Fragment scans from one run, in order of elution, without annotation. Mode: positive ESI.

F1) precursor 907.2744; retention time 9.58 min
149.0452 244
225.0425 349
237.0802 392
239.0937 319
281.0509 193
285.0099 308
299.0621 745
300.0631 252
355.0682 999
356.0718 440
357.0680 213
359.0298 316
371.1022 618
372.0979 416
429.0848 371
445.1182 371
446.1212 178
503.1054 279

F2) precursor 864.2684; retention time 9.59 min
167.0564 235
223.0647 309
225.0440 611
237.0796 999
266.9997 251
281.0534 227
285.0099 451
299.0646 705
300.0622 222
355.0716 797
356.0700 300
359.0291 224
371.1016 752
372.1036 268
373.1019 213
429.0892 230
445.1191 301
446.1203 236

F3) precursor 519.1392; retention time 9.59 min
149.0431 418
167.0548 999
209.0080 325
223.0617 654
225.0385 487
239.0910 699
281.0532 219
299.0587 857
300.0594 284
301.0643 426
344.9760 414
355.0713 402
359.0305 723
360.0391 256
415.0357 280
416.0397 219
429.0879 966
430.0841 309

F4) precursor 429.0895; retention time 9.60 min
91.0574 252
92.0578 46
149.0475 126
167.0572 166
225.0401 97
226.0416 39
282.0527 39
297.0360 34
335.0497 37
341.0280 62
342.9973 44
344.9740 71
359.0295 999
360.0280 123
361.0205 65
415.0364 63
427.2991 104
429.0940 238

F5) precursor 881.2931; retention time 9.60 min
167.0547 130
223.0636 118
225.0437 244
248.9882 80
285.0099 171
299.0629 200
300.0637 100
355.0708 422
356.0668 205
357.0631 101
371.1017 323
372.1037 227
373.0821 115
823.2573 87
839.2511 106
878.2480 100
879.2436 147
881.2919 999

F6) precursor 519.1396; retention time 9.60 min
147.0643 493
149.0455 458
167.0580 555
223.0634 797
225.0449 550
226.0449 295
239.0953 449
281.0505 260
283.0320 255
299.0586 691
300.0600 383
324.9911 238
344.9734 348
355.0725 405
359.0218 942
360.0272 427
415.0421 440
429.0914 999

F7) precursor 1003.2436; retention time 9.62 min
167.0553 98
223.0643 106
225.0424 146
266.9988 94
285.0107 177
287.0074 95
299.0613 248
355.0696 238
356.0714 180
357.0674 89
359.0306 110
371.1013 269
372.1021 177
373.0981 127
430.0930 97
445.1190 186
447.1180 89
1003.2448 999

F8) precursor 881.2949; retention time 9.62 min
167.0531 71
225.0408 162
285.0171 105
299.0646 136
344.9934 76
355.0711 232
360.0297 71
371.1075 136
372.0940 89
373.0990 67
429.0871 74
478.9640 71
489.0434 63
824.2179 79
878.3035 105
879.2457 114
879.3257 241
881.2935 999

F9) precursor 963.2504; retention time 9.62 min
149.0453 366
167.0557 419
221.0842 212
225.0433 789
239.0962 714
281.0535 170
283.0307 177
285.0096 263
299.0637 999
300.0626 316
301.0612 243
355.0703 650
356.0706 193
359.0305 392
429.0891 508
430.0876 174
503.1087 406
504.1088 222

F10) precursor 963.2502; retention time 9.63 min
149.0443 269
167.0561 348
221.0847 173
225.0434 480
239.0958 726
285.0095 199
295.1025 144
299.0619 999
300.0632 264
301.0602 157
355.0706 586
356.0711 217
359.0277 392
429.0890 669
430.0898 262
431.0889 148
503.1076 398
504.1099 201

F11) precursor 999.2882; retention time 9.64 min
149.0456 147
223.0642 285
225.0432 468
267.0003 199
281.0525 214
285.0107 550
299.0619 755
300.0630 215
355.0706 770
356.0715 266
359.0291 468
371.1016 999
372.1031 345
373.0961 218
429.0896 297
445.1195 548
446.1223 182
447.1156 146

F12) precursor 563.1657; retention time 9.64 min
91.0579 170
149.0457 153
167.0519 145
225.0581 108
281.0489 176
282.2770 110
285.0112 132
299.0623 153
310.3124 190
344.9771 378
345.9775 141
359.0282 242
415.0351 999
416.0382 482
417.0322 153
434.0516 116
503.1094 289
505.1100 112

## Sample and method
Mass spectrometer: maXis
Run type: blank
Method: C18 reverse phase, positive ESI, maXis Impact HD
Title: HMP cultures full set
MassIVE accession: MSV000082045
